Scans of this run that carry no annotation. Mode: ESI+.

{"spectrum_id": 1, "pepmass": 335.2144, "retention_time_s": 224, "data": [[106.0357, 88], [149.0607, 83], [150.0591, 100], [159.0845, 71], [179.1033, 76], [190.1245, 73], [210.0940, 78], [273.1873, 73], [297.0839, 63], [333.2016, 88]]}

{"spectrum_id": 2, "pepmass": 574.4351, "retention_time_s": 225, "data": [[120.0774, 27], [129.0900, 19], [147.1018, 23], [173.1103, 17], [221.1380, 26], [261.1119, 19], [337.0945, 27], [365.1364, 100], [366.1457, 28], [429.2634, 18]]}

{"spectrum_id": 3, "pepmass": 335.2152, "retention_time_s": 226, "data": [[105.0296, 70], [120.0807, 70], [121.1036, 47], [149.0626, 100], [150.0627, 42], [177.0707, 42], [194.1400, 42], [272.1825, 47], [291.1981, 44], [333.2050, 74]]}

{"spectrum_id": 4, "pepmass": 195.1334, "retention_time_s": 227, "data": [[119.0868, 55], [125.0364, 100], [131.9529, 59], [139.0450, 95], [154.0884, 55], [163.0612, 61], [165.0426, 55], [177.1066, 55], [184.0894, 68], [185.0804, 57]]}

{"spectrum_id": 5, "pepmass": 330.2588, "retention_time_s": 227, "data": [[105.0330, 15], [149.0595, 100], [150.0633, 11], [155.1041, 10], [197.1147, 9], [209.1171, 46], [277.1825, 11], [278.1840, 9], [295.1900, 60], [296.1971, 22]]}

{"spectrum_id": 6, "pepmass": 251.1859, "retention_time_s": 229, "data": [[105.0145, 27], [105.0374, 46], [148.1178, 31], [191.1815, 31], [195.1053, 38], [212.9829, 31], [220.1811, 28], [231.1077, 95], [249.0828, 30], [249.1469, 100]]}

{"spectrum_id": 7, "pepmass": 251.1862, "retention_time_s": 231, "data": [[101.0388, 22], [125.0981, 21], [141.0912, 21], [179.0686, 19], [217.1585, 20], [222.1072, 21], [231.1420, 20], [233.1497, 19], [236.1323, 22], [249.1446, 100]]}

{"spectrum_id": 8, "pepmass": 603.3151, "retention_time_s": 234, "data": [[235.1708, 9], [237.1079, 10], [261.1086, 13], [262.1084, 12], [264.1403, 9], [337.1012, 12], [363.1800, 12], [365.1359, 100], [366.1395, 39], [367.1329, 11]]}

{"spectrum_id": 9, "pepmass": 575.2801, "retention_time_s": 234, "data": [[261.1104, 49], [337.1034, 100], [337.2076, 12], [338.1077, 22], [349.2448, 9], [365.1273, 20], [436.4570, 10], [538.3461, 10], [554.9746, 10], [573.2709, 12]]}

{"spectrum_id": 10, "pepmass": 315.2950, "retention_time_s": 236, "data": [[105.0329, 11], [106.0381, 3], [149.0193, 4], [149.0594, 53], [211.2107, 4], [212.2009, 100], [213.2042, 23], [219.0995, 4], [226.0615, 4], [313.1160, 4]]}

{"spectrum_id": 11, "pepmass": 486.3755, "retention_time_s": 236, "data": [[103.0764, 100], [117.0680, 45], [133.0837, 47], [147.1050, 68], [193.1301, 40], [195.1053, 42], [209.0893, 52], [232.1285, 42], [448.3129, 40], [484.2897, 81]]}

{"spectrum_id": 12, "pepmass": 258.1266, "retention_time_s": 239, "data": [[105.0334, 44], [106.0360, 8], [160.9905, 4], [163.0756, 100], [164.0786, 13], [165.0805, 2], [179.0016, 5], [197.0108, 5], [239.1279, 42], [240.1315, 9]]}

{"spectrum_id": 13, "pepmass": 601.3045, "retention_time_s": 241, "data": [[120.0796, 6], [145.0676, 6], [261.1079, 34], [285.1427, 7], [361.1673, 8], [365.1375, 100], [366.1372, 13], [376.1328, 6], [433.1778, 7], [436.2077, 6]]}

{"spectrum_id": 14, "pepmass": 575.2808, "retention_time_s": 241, "data": [[173.0796, 13], [217.1077, 18], [235.1105, 11], [261.1101, 55], [337.1031, 100], [338.1037, 46], [365.1347, 12], [381.2324, 14], [421.1493, 18], [433.2057, 18]]}

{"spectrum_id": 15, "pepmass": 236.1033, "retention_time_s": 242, "data": [[105.0340, 30], [117.0913, 6], [123.0111, 4], [139.0042, 3], [141.0221, 4], [155.0704, 5], [163.0278, 5], [163.0756, 100], [214.0863, 5], [219.1488, 3]]}

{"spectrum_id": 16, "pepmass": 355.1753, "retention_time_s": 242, "data": [[145.0177, 5], [151.1140, 4], [155.0709, 9], [214.0880, 4], [236.0802, 100], [237.0812, 5], [238.0773, 4], [273.0632, 5], [291.0723, 5], [339.1126, 3]]}

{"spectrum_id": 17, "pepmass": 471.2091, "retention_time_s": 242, "data": [[123.0765, 21], [160.9870, 19], [183.0953, 20], [236.0806, 23], [251.1423, 24], [261.1105, 100], [303.1910, 22], [323.0999, 19], [447.1516, 19], [469.2694, 24]]}

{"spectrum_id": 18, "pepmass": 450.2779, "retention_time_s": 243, "data": [[111.0444, 6], [113.0583, 3], [127.0742, 2], [155.0696, 13], [173.0816, 4], [236.0811, 7], [433.2067, 100], [434.2107, 24], [435.2114, 4]]}

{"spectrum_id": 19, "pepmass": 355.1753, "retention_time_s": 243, "data": [[145.0149, 7], [155.0706, 6], [214.0851, 5], [236.0804, 100], [237.0815, 6], [258.1029, 5], [261.1303, 7], [273.0642, 16], [291.0758, 6], [353.2278, 8]]}

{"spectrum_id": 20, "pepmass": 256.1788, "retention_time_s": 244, "data": [[105.0334, 17], [106.0380, 2], [117.0015, 2], [117.0909, 10], [123.0431, 2], [163.0755, 100], [164.0787, 8], [197.0841, 3], [239.1261, 6], [240.1367, 2]]}

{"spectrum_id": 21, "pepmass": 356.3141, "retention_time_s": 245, "data": [[122.1064, 58], [163.0751, 89], [169.9912, 58], [218.1440, 56], [239.1421, 56], [252.7202, 69], [258.0967, 100], [260.0874, 60], [270.1327, 58], [354.2290, 82]]}

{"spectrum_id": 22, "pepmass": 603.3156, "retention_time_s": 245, "data": [[109.0377, 6], [261.1094, 33], [262.1100, 7], [365.1356, 100], [366.1383, 30], [369.2018, 6], [387.1987, 7], [435.1992, 6], [545.3904, 5], [574.7791, 6]]}

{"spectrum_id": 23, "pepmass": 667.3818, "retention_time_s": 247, "data": [[111.0435, 22], [155.0701, 89], [173.0812, 63], [217.1084, 64], [261.1336, 23], [323.1708, 26], [389.1828, 31], [433.2063, 100], [649.3065, 97], [650.3106, 39]]}

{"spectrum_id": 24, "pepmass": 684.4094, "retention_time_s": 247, "data": [[155.0709, 100], [173.0810, 46], [217.1071, 32], [323.1733, 27], [353.2293, 61], [433.2052, 94], [434.2121, 25], [539.2670, 28], [649.3024, 76], [667.3132, 32]]}

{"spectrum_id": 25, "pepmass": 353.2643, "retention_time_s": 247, "data": [[133.1043, 50], [147.1176, 50], [195.1053, 35], [289.1103, 59], [300.1087, 46], [317.1695, 45], [333.1816, 45], [351.1030, 34], [351.1729, 43], [351.2155, 100]]}

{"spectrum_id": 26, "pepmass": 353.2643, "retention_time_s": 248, "data": [[109.0668, 17], [109.0989, 17], [123.0390, 17], [147.0791, 26], [147.1162, 17], [279.1347, 17], [293.1557, 19], [327.1656, 17], [335.1547, 17], [351.2115, 100]]}

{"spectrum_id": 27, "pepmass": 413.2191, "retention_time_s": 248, "data": [[107.0866, 100], [112.9887, 71], [125.0987, 71], [153.0201, 74], [174.1303, 74], [207.1474, 89], [236.0712, 86], [237.1478, 74], [271.0388, 74], [341.1913, 74]]}

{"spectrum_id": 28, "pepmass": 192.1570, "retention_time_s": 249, "data": [[91.0540, 7], [100.0738, 8], [105.0334, 14], [119.0493, 100], [120.0540, 9], [131.0842, 3], [135.1174, 7], [147.1176, 4], [148.0476, 4], [171.1026, 6]]}

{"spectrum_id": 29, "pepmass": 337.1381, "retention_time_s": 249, "data": [[116.0676, 57], [133.1020, 55], [161.1247, 60], [209.0260, 77], [301.1449, 87], [303.1911, 60], [316.6916, 62], [317.1376, 64], [335.1825, 68], [335.2193, 100]]}

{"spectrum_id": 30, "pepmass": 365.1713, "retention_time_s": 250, "data": [[115.0545, 72], [125.1031, 69], [133.1043, 72], [160.9860, 75], [171.0974, 72], [249.1831, 72], [268.1365, 69], [275.1724, 81], [323.0764, 100], [363.1782, 94]]}

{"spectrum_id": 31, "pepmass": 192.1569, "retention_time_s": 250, "data": [[91.0565, 27], [105.0339, 53], [105.0735, 11], [119.0493, 100], [123.0434, 12], [133.0744, 12], [133.1049, 14], [151.0382, 11], [166.1556, 11], [175.1497, 12]]}

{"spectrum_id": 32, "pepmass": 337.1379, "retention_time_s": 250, "data": [[160.9910, 39], [193.1134, 35], [194.0734, 36], [248.1828, 35], [252.1358, 36], [260.1644, 39], [273.1115, 36], [296.0598, 35], [335.1865, 100], [335.2206, 36]]}

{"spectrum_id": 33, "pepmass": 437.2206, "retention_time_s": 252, "data": [[105.0674, 20], [129.0704, 12], [175.1146, 13], [235.1321, 30], [305.0877, 13], [317.1317, 23], [318.1368, 15], [377.1578, 100], [435.2370, 52], [435.2727, 90]]}

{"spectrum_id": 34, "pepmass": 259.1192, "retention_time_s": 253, "data": [[95.0853, 52], [143.0891, 54], [153.1199, 46], [163.0747, 46], [164.0758, 100], [195.0441, 58], [217.0869, 46], [218.0323, 46], [219.0906, 46], [223.1411, 50]]}

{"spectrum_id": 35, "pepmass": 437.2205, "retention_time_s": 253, "data": [[146.9102, 18], [160.9909, 20], [176.1088, 17], [235.1307, 19], [241.1695, 20], [317.1362, 17], [377.1547, 100], [378.1599, 44], [435.2343, 39], [435.2679, 39]]}

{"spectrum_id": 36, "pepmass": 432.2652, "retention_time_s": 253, "data": [[117.0722, 15], [119.0859, 15], [128.0671, 11], [227.1268, 18], [235.1352, 100], [245.1381, 33], [295.1536, 13], [415.2319, 19], [429.2685, 11], [430.2665, 22]]}

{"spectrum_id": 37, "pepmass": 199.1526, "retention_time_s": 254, "data": [[95.8702, 8], [97.1007, 34], [107.0852, 36], [117.0682, 14], [125.0956, 100], [126.1013, 18], [135.0796, 29], [143.1133, 9], [145.0963, 9], [158.9639, 10]]}

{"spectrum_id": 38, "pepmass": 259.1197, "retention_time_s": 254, "data": [[125.0919, 100], [127.9861, 73], [139.0708, 62], [155.0698, 70], [160.9909, 62], [186.0694, 86], [199.1277, 65], [204.2527, 84], [207.1398, 68], [217.0843, 76]]}

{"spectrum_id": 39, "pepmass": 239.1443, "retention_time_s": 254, "data": [[105.0335, 57], [106.0387, 6], [115.0755, 7], [163.0751, 100], [164.0784, 21], [165.0833, 7], [197.1210, 7], [213.0901, 6], [221.1186, 6], [237.1542, 7]]}

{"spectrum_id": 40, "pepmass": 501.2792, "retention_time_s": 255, "data": [[113.0626, 6], [133.1032, 7], [199.1249, 6], [261.1095, 100], [262.1130, 19], [263.1425, 6], [267.1604, 7], [395.6567, 6], [498.2092, 7], [499.2014, 8]]}

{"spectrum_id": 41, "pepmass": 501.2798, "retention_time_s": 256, "data": [[105.0694, 8], [109.1020, 9], [143.1033, 8], [254.0843, 9], [261.1088, 100], [262.1139, 10], [337.1037, 9], [338.1143, 11], [498.1977, 11], [499.2019, 11]]}

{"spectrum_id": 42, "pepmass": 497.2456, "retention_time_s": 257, "data": [[137.0348, 11], [137.0627, 13], [261.1100, 100], [262.1125, 18], [321.2546, 9], [325.0899, 9], [404.6855, 10], [438.1774, 16], [495.2201, 11], [495.2515, 12]]}

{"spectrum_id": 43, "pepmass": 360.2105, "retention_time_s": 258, "data": [[105.0324, 23], [123.0816, 6], [163.0751, 100], [164.0755, 11], [175.0813, 6], [248.1044, 6], [265.1541, 6], [277.1151, 6], [343.2067, 7], [358.0840, 9]]}

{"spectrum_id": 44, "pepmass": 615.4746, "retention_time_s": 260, "data": [[183.0697, 36], [219.0904, 49], [237.0989, 29], [327.1823, 45], [345.1935, 38], [363.2041, 100], [364.2089, 34], [471.2983, 29], [489.3070, 35], [490.3113, 26]]}

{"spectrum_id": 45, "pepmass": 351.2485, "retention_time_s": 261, "data": [[136.1217, 35], [167.1078, 33], [185.1167, 56], [196.1481, 33], [201.0770, 33], [212.1798, 40], [228.9014, 33], [257.1521, 36], [313.2034, 43], [349.1983, 100]]}

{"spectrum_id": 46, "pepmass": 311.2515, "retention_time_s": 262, "data": [[125.0964, 21], [139.1124, 25], [151.1100, 31], [155.1061, 30], [237.0982, 19], [265.0957, 20], [275.1997, 31], [293.2096, 100], [294.2157, 25], [295.2235, 18]]}

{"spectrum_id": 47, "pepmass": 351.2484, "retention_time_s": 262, "data": [[119.0881, 73], [152.0418, 34], [158.1003, 37], [181.0429, 34], [209.1640, 38], [213.1628, 35], [223.0966, 34], [251.1283, 56], [339.6651, 41], [349.1950, 100]]}

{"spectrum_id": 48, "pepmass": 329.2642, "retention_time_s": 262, "data": [[105.0331, 20], [139.1124, 31], [149.0593, 69], [155.1058, 29], [157.1229, 26], [195.1371, 17], [211.1282, 16], [293.2114, 100], [294.2146, 16], [311.2206, 33]]}

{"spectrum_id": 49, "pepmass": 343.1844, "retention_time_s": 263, "data": [[105.0341, 70], [153.0904, 25], [163.0761, 100], [164.0784, 26], [211.1351, 32], [220.1042, 11], [249.1828, 15], [289.1827, 12], [293.2121, 15], [303.1944, 13]]}

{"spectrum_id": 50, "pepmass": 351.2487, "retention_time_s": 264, "data": [[155.1062, 64], [183.0979, 57], [209.1122, 47], [213.0582, 40], [213.1017, 41], [333.1808, 39], [333.2098, 59], [341.7312, 44], [349.1547, 39], [349.1953, 100]]}

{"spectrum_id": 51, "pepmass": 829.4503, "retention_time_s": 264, "data": [[243.0488, 47], [251.0384, 20], [377.0693, 100], [378.0744, 30], [395.0872, 21], [396.0805, 13], [534.6017, 13], [539.1233, 22], [557.1343, 19], [581.9323, 13]]}

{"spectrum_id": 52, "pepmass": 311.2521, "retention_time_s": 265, "data": [[133.0974, 18], [139.1099, 23], [149.0910, 15], [155.1052, 42], [179.1070, 16], [195.1395, 16], [275.2003, 31], [291.1918, 25], [293.2099, 100], [309.1656, 17]]}

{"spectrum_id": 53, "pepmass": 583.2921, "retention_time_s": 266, "data": [[102.0678, 50], [133.0843, 83], [146.0944, 47], [168.1060, 44], [177.1146, 100], [221.1369, 68], [284.1800, 44], [365.1329, 42], [523.2274, 49], [581.3688, 40]]}

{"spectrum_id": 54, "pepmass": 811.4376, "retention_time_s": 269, "data": [[117.0214, 14], [145.0482, 26], [233.0283, 100], [243.0496, 25], [359.0576, 54], [360.0632, 16], [377.0696, 50], [503.1043, 29], [521.1188, 21], [540.1262, 15]]}

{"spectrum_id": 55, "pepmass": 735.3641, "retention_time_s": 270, "data": [[117.0895, 94], [143.0916, 97], [146.0897, 91], [275.1890, 100], [285.8585, 81], [407.2459, 81], [473.2795, 81], [494.9954, 88], [557.2302, 84], [703.4092, 94]]}

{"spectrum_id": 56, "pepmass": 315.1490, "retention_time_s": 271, "data": [[105.0336, 42], [127.0903, 8], [149.0593, 100], [150.0657, 18], [164.0862, 8], [183.0631, 8], [270.1949, 9], [277.2170, 15], [279.1946, 14], [295.2318, 8]]}

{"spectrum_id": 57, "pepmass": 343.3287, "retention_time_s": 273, "data": [[163.0755, 11], [240.2326, 100], [241.2349, 20], [242.2392, 2]]}

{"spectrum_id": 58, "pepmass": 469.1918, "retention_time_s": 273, "data": [[123.0765, 41], [171.1390, 36], [188.1092, 36], [233.0766, 54], [243.1716, 40], [261.1106, 100], [283.1151, 34], [335.9230, 37], [435.2764, 59], [467.2675, 41]]}

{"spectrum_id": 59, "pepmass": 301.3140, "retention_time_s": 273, "data": [[113.0590, 16], [139.1095, 7], [195.1385, 7], [206.1012, 8], [221.1172, 6], [240.2309, 100], [241.2367, 20], [261.1692, 7], [263.1136, 8], [274.1640, 7]]}

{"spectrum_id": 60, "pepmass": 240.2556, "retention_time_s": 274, "data": [[105.0333, 39], [123.0500, 14], [153.1249, 14], [155.1070, 13], [162.0599, 15], [163.0763, 100], [209.1295, 14], [211.1529, 14], [220.7892, 15], [230.1032, 13]]}

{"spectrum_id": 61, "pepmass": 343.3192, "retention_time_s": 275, "data": [[105.0320, 22], [106.0357, 6], [155.1170, 3], [163.0752, 45], [164.0811, 8], [204.1535, 4], [236.1078, 3], [237.1049, 4], [240.2319, 100], [241.2341, 28]]}

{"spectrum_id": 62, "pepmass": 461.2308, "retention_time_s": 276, "data": [[111.0424, 67], [173.0816, 42], [188.9282, 30], [217.1062, 94], [251.0800, 100], [252.0905, 42], [273.0602, 58], [300.1657, 32], [345.1545, 38], [361.1149, 72]]}

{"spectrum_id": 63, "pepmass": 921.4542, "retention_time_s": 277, "data": [[250.9101, 30], [251.0788, 38], [319.9334, 28], [321.9292, 34], [433.9468, 26], [453.9538, 23], [565.9645, 43], [657.9746, 22], [677.9734, 77], [789.9911, 100]]}

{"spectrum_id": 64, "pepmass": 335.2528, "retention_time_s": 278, "data": [[105.0340, 45], [133.0998, 56], [149.0599, 88], [150.0623, 100], [209.1498, 37], [261.2209, 35], [279.2243, 50], [317.2090, 40], [317.2936, 40], [333.2003, 51]]}

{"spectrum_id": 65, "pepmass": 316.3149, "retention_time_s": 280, "data": [[105.0337, 46], [125.0943, 13], [149.0598, 100], [150.0650, 9], [175.1067, 9], [189.1115, 12], [207.0988, 9], [279.1946, 12], [280.1973, 21], [280.2629, 14]]}

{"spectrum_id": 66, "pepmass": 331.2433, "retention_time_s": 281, "data": [[105.0332, 11], [125.0951, 9], [149.0595, 100], [150.0643, 10], [171.1015, 36], [172.1037, 8], [189.1114, 21], [190.1175, 8], [279.1947, 18], [280.1998, 9]]}

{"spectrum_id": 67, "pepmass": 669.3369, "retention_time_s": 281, "data": [[168.0938, 80], [169.1012, 98], [322.7105, 66], [337.1925, 58], [339.8631, 58], [353.1965, 100], [354.1792, 86], [451.2031, 60], [506.1476, 66], [667.3564, 94]]}

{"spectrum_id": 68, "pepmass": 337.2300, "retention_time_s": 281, "data": [[123.0875, 25], [131.0523, 21], [131.0682, 21], [168.1350, 31], [203.9802, 25], [222.1592, 33], [293.1829, 27], [303.1842, 23], [319.2260, 28], [335.2187, 100]]}

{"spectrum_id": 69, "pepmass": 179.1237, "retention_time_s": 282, "data": [[91.0581, 43], [97.9922, 32], [105.0674, 46], [107.0742, 34], [109.0980, 34], [123.0437, 100], [129.0185, 32], [139.0932, 32], [161.0963, 81], [162.0979, 61]]}

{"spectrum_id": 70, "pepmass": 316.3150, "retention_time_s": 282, "data": [[105.0327, 13], [106.0344, 7], [149.0590, 67], [150.0625, 10], [250.2494, 14], [263.2372, 9], [278.2466, 7], [280.2623, 100], [281.2648, 13], [298.2722, 16]]}

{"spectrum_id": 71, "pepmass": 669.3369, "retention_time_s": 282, "data": [[126.0590, 66], [145.1063, 63], [156.0892, 66], [169.0996, 85], [227.1415, 83], [230.0791, 66], [243.1468, 63], [353.1940, 100], [446.2314, 66], [667.3600, 66]]}

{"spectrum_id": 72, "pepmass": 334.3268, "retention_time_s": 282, "data": [[105.0328, 55], [149.0590, 100], [150.0619, 23], [157.1418, 15], [221.7948, 16], [235.1708, 14], [279.1945, 24], [288.1726, 15], [298.2762, 19], [316.2784, 23]]}

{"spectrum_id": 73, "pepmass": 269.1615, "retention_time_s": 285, "data": [[93.0729, 31], [123.0832, 31], [163.0766, 28], [167.0642, 29], [184.0841, 28], [207.1417, 31], [237.1866, 32], [267.1153, 35], [267.1549, 100], [267.1981, 36]]}

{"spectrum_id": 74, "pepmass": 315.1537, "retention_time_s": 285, "data": [[105.0339, 26], [149.0591, 100], [150.0641, 15], [239.0654, 6], [277.2200, 10], [280.1289, 7], [280.2706, 6], [283.1521, 6], [295.2219, 7], [297.2038, 6]]}

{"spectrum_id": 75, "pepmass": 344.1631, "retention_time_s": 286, "data": [[105.0329, 69], [106.0370, 13], [122.8913, 12], [155.0692, 55], [163.0749, 100], [164.0793, 30], [251.0805, 19], [273.0660, 12], [325.1625, 13], [327.2191, 14]]}

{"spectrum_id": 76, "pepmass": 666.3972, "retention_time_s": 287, "data": [[99.0422, 10], [111.0438, 18], [127.0739, 13], [155.0709, 74], [173.0822, 25], [217.1065, 10], [337.1052, 10], [649.3071, 100], [650.3033, 48], [651.3162, 11]]}

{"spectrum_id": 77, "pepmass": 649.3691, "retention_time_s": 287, "data": [[155.0706, 58], [173.0783, 18], [335.2190, 28], [336.2298, 11], [337.1024, 100], [338.1075, 32], [344.1273, 11], [366.1348, 15], [389.1879, 18], [527.2515, 11]]}

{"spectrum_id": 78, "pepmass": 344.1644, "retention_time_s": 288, "data": [[105.0348, 28], [106.0378, 8], [121.0643, 7], [155.0713, 10], [155.1195, 7], [163.0762, 100], [164.0795, 21], [210.1199, 8], [270.1297, 7], [309.2101, 8]]}

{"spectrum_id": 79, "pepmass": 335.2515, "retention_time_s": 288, "data": [[106.0357, 35], [136.0150, 24], [149.0578, 58], [150.0632, 59], [160.9935, 28], [168.0834, 25], [216.0873, 28], [258.1032, 25], [279.2309, 27], [333.2014, 100]]}

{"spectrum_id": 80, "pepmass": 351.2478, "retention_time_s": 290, "data": [[131.0910, 66], [143.0820, 54], [184.0678, 54], [211.1124, 100], [221.1497, 100], [229.0337, 56], [255.1378, 61], [275.2746, 56], [323.6969, 56], [349.1949, 100]]}

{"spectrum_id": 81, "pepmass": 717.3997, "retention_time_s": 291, "data": [[125.0898, 91], [203.1405, 84], [243.0551, 84], [395.9062, 94], [425.2069, 97], [433.2080, 94], [479.0891, 100], [486.2794, 94], [674.4068, 94], [689.3102, 97]]}

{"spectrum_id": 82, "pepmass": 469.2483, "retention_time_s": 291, "data": [[147.1188, 49], [148.1217, 62], [159.1245, 51], [163.1070, 100], [165.0401, 51], [209.1382, 62], [261.1071, 65], [309.1717, 51], [409.1824, 75], [435.2676, 51]]}

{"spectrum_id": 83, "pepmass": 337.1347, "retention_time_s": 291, "data": [[105.0389, 78], [113.0582, 67], [115.0523, 67], [150.0624, 64], [157.1069, 83], [163.0791, 67], [195.0969, 94], [321.1728, 75], [326.2275, 72], [335.2203, 100]]}

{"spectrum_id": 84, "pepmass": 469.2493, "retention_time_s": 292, "data": [[119.0859, 78], [125.0920, 100], [143.0891, 98], [239.1728, 54], [261.1089, 70], [295.1878, 64], [325.1939, 56], [397.2325, 60], [409.1808, 70], [467.3002, 76]]}

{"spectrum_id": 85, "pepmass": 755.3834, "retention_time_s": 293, "data": [[133.0653, 83], [135.0856, 58], [187.1105, 56], [193.0996, 67], [199.1138, 54], [253.1560, 100], [365.1346, 58], [587.3026, 60], [695.2910, 56], [753.3687, 63]]}

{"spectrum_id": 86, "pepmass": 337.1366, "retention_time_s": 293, "data": [[128.9936, 22], [151.1100, 21], [157.0914, 22], [181.0830, 21], [191.1127, 21], [209.0921, 23], [224.1212, 22], [293.2078, 42], [321.2476, 35], [335.2160, 100]]}

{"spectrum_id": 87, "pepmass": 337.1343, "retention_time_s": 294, "data": [[127.0843, 18], [150.0626, 14], [176.7930, 20], [199.0689, 16], [213.0860, 16], [221.1010, 17], [291.1931, 19], [321.2405, 16], [335.1400, 16], [335.2211, 100]]}

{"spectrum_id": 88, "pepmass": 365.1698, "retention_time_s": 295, "data": [[98.0985, 17], [167.1052, 15], [207.1473, 15], [212.1300, 17], [243.0961, 25], [292.1929, 15], [343.1994, 14], [348.2516, 100], [348.3052, 13], [349.2574, 24]]}

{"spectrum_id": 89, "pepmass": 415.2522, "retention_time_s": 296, "data": [[103.0587, 4], [105.0660, 4], [119.0855, 100], [120.0881, 11], [135.0777, 10], [171.0869, 4], [233.0867, 5], [282.1377, 5], [341.1987, 9], [383.1215, 4]]}

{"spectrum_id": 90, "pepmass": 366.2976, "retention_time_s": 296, "data": [[105.0694, 43], [109.0605, 37], [170.0772, 40], [182.1199, 59], [190.1600, 35], [219.1789, 38], [323.1534, 46], [333.1705, 32], [348.2538, 100], [349.2261, 34]]}

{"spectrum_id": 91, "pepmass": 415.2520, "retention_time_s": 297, "data": [[107.0881, 10], [119.0855, 100], [120.0892, 11], [133.0630, 8], [135.0792, 15], [258.1096, 7], [279.1213, 9], [285.1299, 8], [379.2649, 10], [413.2625, 7]]}

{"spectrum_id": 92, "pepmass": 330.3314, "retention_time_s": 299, "data": [[105.0334, 58], [121.1058, 9], [125.0977, 9], [149.0593, 100], [150.0633, 16], [171.1008, 11], [264.2809, 11], [294.2794, 45], [295.2798, 13], [312.2896, 15]]}

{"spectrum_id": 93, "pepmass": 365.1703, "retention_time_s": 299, "data": [[109.1000, 9], [197.0904, 9], [210.1064, 13], [232.2132, 9], [278.1222, 10], [320.2646, 10], [348.2516, 100], [349.2557, 16], [363.1635, 13], [363.2156, 15]]}

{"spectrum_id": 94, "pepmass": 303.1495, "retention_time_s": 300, "data": [[96.9635, 43], [128.9868, 36], [153.0915, 39], [175.0891, 39], [184.0893, 36], [193.1023, 52], [205.1261, 38], [265.1720, 38], [269.1988, 38], [287.2048, 100]]}

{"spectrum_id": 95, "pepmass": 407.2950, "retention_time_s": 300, "data": [[93.0450, 33], [121.0373, 100], [183.1060, 41], [227.0549, 33], [233.1230, 35], [234.1198, 41], [250.1569, 38], [284.1396, 33], [310.1091, 39], [376.2136, 39]]}

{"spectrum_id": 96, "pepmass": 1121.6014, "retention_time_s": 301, "data": [[108.0558, 93], [117.0679, 89], [233.1292, 89], [262.1437, 89], [439.2694, 96], [453.9378, 93], [474.2313, 100], [511.0979, 96], [851.8779, 93], [1051.9376, 93]]}

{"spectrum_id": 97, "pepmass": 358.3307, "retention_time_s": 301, "data": [[96.0884, 7], [105.0319, 24], [163.0759, 100], [164.0753, 12], [233.0624, 7], [252.1389, 8], [277.2198, 8], [299.2299, 12], [324.2337, 11], [342.1577, 8]]}

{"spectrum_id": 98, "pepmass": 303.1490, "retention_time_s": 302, "data": [[171.1364, 81], [181.0884, 100], [194.1095, 97], [217.1877, 75], [233.0928, 81], [237.1110, 75], [255.1632, 78], [260.1356, 75], [273.1575, 75], [284.1666, 75]]}

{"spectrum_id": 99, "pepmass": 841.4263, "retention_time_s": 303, "data": [[129.0689, 74], [225.1267, 80], [361.1723, 70], [421.1977, 100], [423.1920, 68], [459.2361, 70], [481.2130, 66], [645.7048, 66], [838.4028, 70], [839.3364, 66]]}

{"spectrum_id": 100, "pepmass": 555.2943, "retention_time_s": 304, "data": [[117.0704, 72], [119.0859, 72], [131.0849, 100], [145.1000, 60], [151.1165, 70], [209.1611, 75], [337.1013, 63], [495.2286, 51], [523.3479, 54], [553.2777, 60]]}

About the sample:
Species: Homo sapiens
Mass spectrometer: maXis
Sample: material: skin swab
Study: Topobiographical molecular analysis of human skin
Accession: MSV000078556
